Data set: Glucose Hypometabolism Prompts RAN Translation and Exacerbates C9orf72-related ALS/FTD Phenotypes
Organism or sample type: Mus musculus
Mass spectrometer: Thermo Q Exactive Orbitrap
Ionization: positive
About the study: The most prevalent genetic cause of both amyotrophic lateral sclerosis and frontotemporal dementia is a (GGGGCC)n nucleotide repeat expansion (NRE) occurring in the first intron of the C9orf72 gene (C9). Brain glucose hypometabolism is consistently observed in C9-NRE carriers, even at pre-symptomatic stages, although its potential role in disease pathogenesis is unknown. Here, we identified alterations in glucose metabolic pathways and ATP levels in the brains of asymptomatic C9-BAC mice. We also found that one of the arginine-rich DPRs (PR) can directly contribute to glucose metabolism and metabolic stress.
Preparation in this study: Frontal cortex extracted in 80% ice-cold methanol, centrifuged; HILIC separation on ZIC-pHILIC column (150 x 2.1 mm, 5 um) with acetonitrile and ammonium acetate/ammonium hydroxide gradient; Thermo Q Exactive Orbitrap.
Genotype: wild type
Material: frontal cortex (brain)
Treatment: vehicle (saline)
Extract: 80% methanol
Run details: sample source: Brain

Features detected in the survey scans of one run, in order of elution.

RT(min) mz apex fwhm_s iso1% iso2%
11.91 304.160 1.8e5 11 - -
11.91 199.034 1.5e5 13 - -
11.91 166.086 1.5e5 71 - -
11.91 210.075 7.6e4 11 - -
11.91 260.033 7.4e4 14 - -
11.91 241.985 7.0e4 16 - -
11.91 353.990 5.0e4 10 - -
11.91 267.096 5.0e4 13 - -
11.91 223.089 4.8e4 10 - -
11.91 117.065 4.4e4 344 - -
11.91 162.021 4.1e4 25 - -
11.91 250.102 4.0e4 6 - -
11.91 133.074 4.0e4 28 - -
11.91 150.058 3.8e4 46 - -
11.93 342.068 1.4e5 14 - -
11.93 395.066 9.3e4 19 - -
11.93 184.027 8.4e4 10 - -
11.93 484.274 7.3e4 16 - -
11.93 290.133 6.8e4 10 - -
11.93 226.118 5.9e4 41 - -
11.93 296.054 4.4e4 17 - -
11.93 137.107 3.2e4 8 - -
11.93 426.045 3.1e4 8 - -
11.95 120.065 4.4e5 25 - -
11.95 309.164 1.5e5 20 - -
11.95 569.053 1.2e5 10 - -
11.95 347.023 1.1e5 11 - -
11.95 500.089 1.1e5 12 - -
11.95 243.143 1.1e5 20 - -
11.95 170.096 8.9e4 378 - -
11.95 212.042 8.3e4 8 - -
11.95 257.041 6.5e4 13 - -
11.95 389.130 6.4e4 7 - -
11.95 185.114 6.1e4 17 - -
11.95 179.063 5.6e4 65 - -
11.95 228.122 4.7e4 62 - -
11.95 198.075 3.1e4 13 - -
11.95 251.184 2.8e4 291 - -
11.95 168.076 2.6e4 177 - -
11.97 239.030 6.9e4 11 - -
